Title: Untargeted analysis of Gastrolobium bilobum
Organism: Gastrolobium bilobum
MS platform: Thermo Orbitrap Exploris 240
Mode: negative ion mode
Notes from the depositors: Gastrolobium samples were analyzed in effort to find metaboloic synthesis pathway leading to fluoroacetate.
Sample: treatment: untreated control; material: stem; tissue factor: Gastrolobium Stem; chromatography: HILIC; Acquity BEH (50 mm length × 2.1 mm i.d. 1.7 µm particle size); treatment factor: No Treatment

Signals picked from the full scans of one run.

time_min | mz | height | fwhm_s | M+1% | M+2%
2.64 | 162.893 | 6.3e4 | 11 | - | -
2.65 | 128.878 | 8.2e4 | 12 | - | -
2.65 | 170.871 | 4.1e5 | 16 | - | -
2.65 | 285.909 | 9.6e4 | 6 | - | -
2.65 | 229.874 | 4.7e4 | 6 | - | -
2.65 | 100.905 | 1.0e5 | 1 | - | -
2.66 | 304.915 | 3.8e5 | 9 | - | -
2.66 | 136.910 | 2.5e5 | 20 | - | -
2.66 | 502.859 | 7.2e4 | 5 | - | -
2.66 | 318.891 | 7.0e4 | 4 | - | -
2.66 | 129.976 | 7.0e4 | 10 | - | -
2.66 | 176.960 | 5.5e4 | 4 | - | -
2.66 | 189.889 | 5.2e4 | 2 | - | -
2.66 | 434.871 | 1.0e5 | 7 | - | -
2.67 | 172.868 | 3.3e5 | 14 | - | -
2.67 | 320.886 | 5.2e5 | 18 | - | -
2.67 | 450.844 | 1.7e5 | 11 | - | -
2.67 | 183.003 | 6.9e4 | 4 | - | -
2.67 | 232.932 | 5.6e4 | 2 | - | -
2.67 | 248.909 | 5.2e4 | 5 | - | -
2.67 | 310.880 | 4.8e4 | 5 | - | -
2.67 | 372.902 | 1.4e5 | 10 | - | -
2.67 | 102.902 | 4.6e4 | 1 | - | -
2.67 | 310.858 | 5.4e4 | 7 | - | -
2.68 | 310.931 | 7.4e4 | 10 | - | -
2.68 | 248.887 | 5.2e4 | 8 | - | -
2.68 | 225.897 | 7.9e4 | 7 | - | -
2.68 | 80.002 | 5.9e4 | 10 | - | -
2.68 | 146.035 | 5.7e4 | 9 | - | -
2.68 | 440.889 | 5.5e4 | 3 | - | -
2.69 | 100.905 | 6.7e4 | 2 | - | -
2.69 | 388.874 | 1.8e5 | 19 | - | -
2.70 | 228.982 | 6.1e4 | 2 | - | -
2.70 | 227.053 | 5.1e4 | 1 | - | -
2.70 | 394.840 | 4.6e4 | 4 | - | -
2.70 | 100.905 | 6.8e4 | 1 | - | -
2.70 | 207.976 | 4.8e4 | 1 | - | -
2.70 | 188.888 | 4.8e4 | 6 | - | -
2.71 | 440.889 | 4.4e4 | 5 | - | -
2.71 | 242.944 | 2.3e5 | 17 | - | -
2.71 | 321.889 | 5.1e4 | 10 | - | -
2.71 | 100.905 | 7.3e4 | 1 | - | -
2.71 | 183.003 | 6.7e4 | 1 | - | -
2.72 | 456.861 | 6.8e4 | 16 | - | -
2.72 | 534.804 | 6.7e4 | 19 | - | -
2.72 | 163.986 | 4.8e4 | 4 | - | -
2.73 | 100.905 | 6.0e4 | 3 | - | -
2.73 | 226.801 | 4.6e4 | 5 | - | -
2.73 | 228.982 | 7.2e4 | 1 | - | -
2.73 | 79.018 | 5.3e4 | 5 | - | -
2.73 | 353.849 | 5.4e4 | 1 | - | -
2.74 | 131.071 | 4.7e4 | 10 | - | -
2.75 | 146.035 | 6.4e4 | 14 | - | -
2.75 | 114.990 | 5.3e4 | 7 | - | -
2.75 | 75.009 | 2.2e5 | 34 | - | -
2.75 | 182.978 | 2.2e5 | 7 | - | -
2.75 | 182.979 | 2.0e5 | 8 | - | -
2.76 | 128.960 | 5.0e4 | 9 | - | -
2.76 | 248.910 | 4.6e4 | 2 | - | -
2.76 | 229.009 | 1.0e5 | 17 | - | -
2.77 | 280.887 | 4.5e4 | 3 | - | -
2.78 | 326.852 | 6.6e4 | 10 | - | -
2.78 | 161.046 | 5.1e4 | 2 | - | -
2.78 | 394.839 | 5.3e4 | 9 | - | -
2.79 | 100.905 | 7.1e4 | 4 | - | -
2.79 | 227.059 | 7.0e4 | 2 | - | -
2.79 | 247.960 | 5.4e4 | 11 | - | -
2.79 | 180.862 | 5.1e4 | 14 | - | -
2.79 | 163.025 | 4.4e4 | 1 | - | -
2.80 | 228.982 | 6.3e4 | 3 | - | -
2.80 | 280.887 | 4.7e4 | 1 | - | -
2.80 | 80.002 | 4.6e4 | 4 | - | -
2.80 | 227.056 | 8.4e4 | 8 | - | -
2.81 | 232.932 | 5.2e4 | 2 | - | -
2.81 | 135.042 | 5.1e4 | 3 | - | -
2.81 | 174.951 | 4.7e4 | 7 | - | -
2.82 | 257.955 | 5.7e4 | 2 | - | -
2.82 | 190.843 | 7.3e4 | 1 | - | -
2.82 | 100.905 | 6.5e4 | 2 | - | -
2.82 | 183.003 | 9.4e4 | 8 | - | -
2.83 | 188.888 | 4.9e4 | 6 | - | -
2.84 | 128.960 | 5.0e4 | 2 | - | -
2.85 | 100.905 | 6.2e4 | 1 | - | -
2.85 | 174.961 | 4.6e4 | 2 | - | -
2.85 | 214.880 | 6.3e4 | 2 | - | -
2.85 | 131.071 | 6.1e4 | 1 | - | -
2.85 | 91.000 | 3.6e5 | 3 | - | -
2.85 | 79.018 | 4.9e4 | 2 | - | -
2.85 | 108.936 | 6.4e4 | 3 | - | -
2.87 | 248.887 | 4.6e4 | 5 | - | -
2.87 | 466.816 | 1.4e5 | 9 | - | -
2.87 | 227.053 | 6.1e4 | 4 | - | -
2.88 | 100.905 | 5.8e4 | 3 | - | -
2.88 | 183.006 | 4.7e4 | 2 | - | -
2.88 | 337.861 | 7.4e4 | 5 | - | -
2.88 | 234.761 | 5.1e4 | 6 | - | -
2.89 | 96.020 | 5.0e4 | 10 | - | -
2.89 | 229.009 | 1.1e5 | 7 | - | -
2.90 | 100.905 | 7.0e4 | 3 | - | -
2.90 | 239.903 | 5.9e4 | 24 | - | -
2.90 | 102.949 | 1.7e5 | 18 | - | -
2.91 | 187.942 | 5.7e4 | 5 | - | -
2.91 | 61.989 | 4.5e4 | 1 | - | -
2.91 | 227.057 | 8.3e4 | 1 | - | -
2.91 | 228.982 | 8.1e4 | 4 | - | -
2.91 | 206.967 | 4.9e4 | 1 | - | -
2.91 | 342.825 | 5.3e4 | 13 | - | -
2.91 | 192.933 | 4.9e4 | 1 | - | -
2.92 | 308.864 | 9.6e4 | 6 | - | -
2.92 | 90.028 | 4.8e4 | 1 | - | -
2.92 | 289.937 | 1.3e5 | 13 | - | -
2.92 | 179.981 | 8.0e4 | 6 | - | -
2.92 | 353.849 | 6.0e4 | 9 | - | -
2.93 | 212.882 | 7.9e4 | 12 | - | -
2.93 | 227.053 | 4.4e4 | 1 | - | -
2.93 | 129.976 | 4.4e4 | 4 | - | -
2.93 | 246.988 | 5.6e4 | 6 | - | -
2.93 | 150.983 | 4.5e4 | 1 | - | -
2.93 | 66.010 | 1.0e5 | 9 | - | -
2.93 | 153.900 | 8.5e4 | 13 | - | -
2.93 | 91.011 | 7.9e4 | 1 | - | -
2.93 | 136.984 | 5.9e4 | 6 | - | -
2.93 | 349.867 | 4.5e4 | 2 | - | -
2.93 | 183.003 | 9.6e4 | 4 | - | -
2.93 | 307.856 | 6.3e4 | 3 | - | -
2.94 | 93.008 | 5.1e5 | 5 | - | -
2.94 | 182.980 | 1.8e5 | 1 | - | -
2.94 | 181.977 | 1.1e5 | 6 | - | -
2.94 | 336.859 | 5.0e5 | 33 | - | -
2.94 | 482.789 | 7.9e4 | 4 | - | -
2.94 | 328.827 | 6.9e4 | 10 | - | -
2.94 | 310.931 | 4.9e4 | 1 | - | -
2.94 | 316.801 | 4.5e4 | 1 | - | -
2.95 | 235.926 | 2.8e5 | 9 | - | -
2.95 | 152.979 | 2.6e5 | 7 | - | -
2.95 | 207.931 | 7.3e4 | 6 | - | -
2.95 | 154.974 | 4.5e5 | 9 | - | -
2.95 | 100.905 | 5.2e4 | 2 | - | -
2.95 | 229.009 | 1.1e5 | 3 | - | -
2.95 | 307.856 | 6.2e4 | 3 | - | -
2.95 | 128.975 | 6.0e4 | 5 | - | -
2.95 | 326.830 | 1.7e5 | 13 | - | -
2.95 | 188.888 | 4.6e4 | 2 | - | -
2.95 | 246.988 | 4.4e4 | 1 | - | -
2.96 | 163.929 | 8.1e4 | 12 | - | -
2.96 | 224.909 | 1.4e5 | 4 | - | -
2.96 | 210.950 | 1.0e5 | 8 | - | -
2.96 | 100.905 | 8.1e4 | 2 | - | -
2.96 | 178.983 | 4.9e4 | 5 | - | -
2.96 | 304.914 | 4.5e4 | 2 | - | -
2.96 | 68.996 | 2.4e5 | 28 | - | -
2.96 | 87.009 | 2.1e5 | 15 | - | -
2.96 | 257.955 | 1.2e5 | 4 | - | -
2.96 | 191.932 | 8.8e4 | 7 | - | -
2.96 | 334.864 | 8.5e4 | 11 | - | -
2.96 | 108.936 | 5.4e4 | 3 | - | -
2.96 | 232.932 | 5.3e4 | 5 | - | -
2.96 | 184.993 | 1.7e5 | 35 | - | -
2.96 | 258.951 | 1.2e5 | 8 | - | -
2.97 | 208.977 | 7.9e4 | 6 | - | -
2.97 | 258.959 | 7.3e4 | 3 | - | -
2.97 | 204.957 | 2.1e5 | 9 | - | -
2.97 | 164.929 | 4.7e4 | 5 | - | -
2.97 | 228.961 | 2.6e5 | 9 | - | -
2.97 | 366.984 | 1.5e5 | 7 | - | -
2.97 | 232.952 | 8.7e4 | 8 | - | -
2.97 | 184.950 | 7.1e4 | 8 | - | -
2.97 | 161.885 | 6.0e4 | 6 | - | -
2.97 | 231.955 | 6.3e4 | 4 | - | -
2.97 | 248.887 | 5.9e4 | 6 | - | -
2.97 | 190.843 | 5.2e4 | 4 | - | -
2.97 | 131.071 | 5.0e4 | 4 | - | -
2.98 | 146.035 | 5.2e4 | 1 | - | -
2.98 | 121.039 | 5.1e4 | 2 | - | -
2.98 | 162.987 | 5.1e4 | 1 | - | -
2.98 | 306.938 | 2.3e5 | 12 | - | -
2.98 | 135.042 | 5.9e4 | 1 | - | -
2.98 | 275.906 | 5.6e4 | 2 | - | -
2.98 | 197.890 | 4.1e5 | 36 | - | -
2.98 | 113.989 | 1.9e5 | 36 | - | -
2.98 | 191.020 | 1.4e5 | 34 | - | -
2.98 | 280.938 | 1.1e5 | 9 | - | -
2.98 | 210.884 | 1.1e5 | 4 | - | -
2.98 | 196.894 | 8.5e4 | 14 | - | -
2.98 | 138.907 | 5.9e4 | 5 | - | -
2.99 | 163.025 | 5.9e4 | 3 | - | -
2.99 | 187.942 | 5.9e4 | 3 | - | -
2.99 | 220.962 | 5.2e4 | 3 | - | -
2.99 | 178.957 | 5.1e4 | 5 | - | -
2.99 | 308.934 | 4.9e4 | 3 | - | -
2.99 | 96.020 | 4.6e4 | 1 | - | -
2.99 | 166.994 | 1.7e5 | 38 | - | -
2.99 | 90.028 | 4.8e4 | 9 | - | -
3.00 | 199.887 | 1.6e5 | 12 | - | -
3.00 | 163.986 | 5.2e4 | 6 | - | -
3.00 | 346.978 | 3.4e5 | 20 | - | -
3.00 | 230.998 | 1.7e5 | 24 | - | -
3.00 | 476.776 | 6.1e4 | 6 | - | -
3.00 | 112.991 | 5.2e4 | 2 | - | -
3.00 | 82.972 | 4.5e4 | 5 | - | -
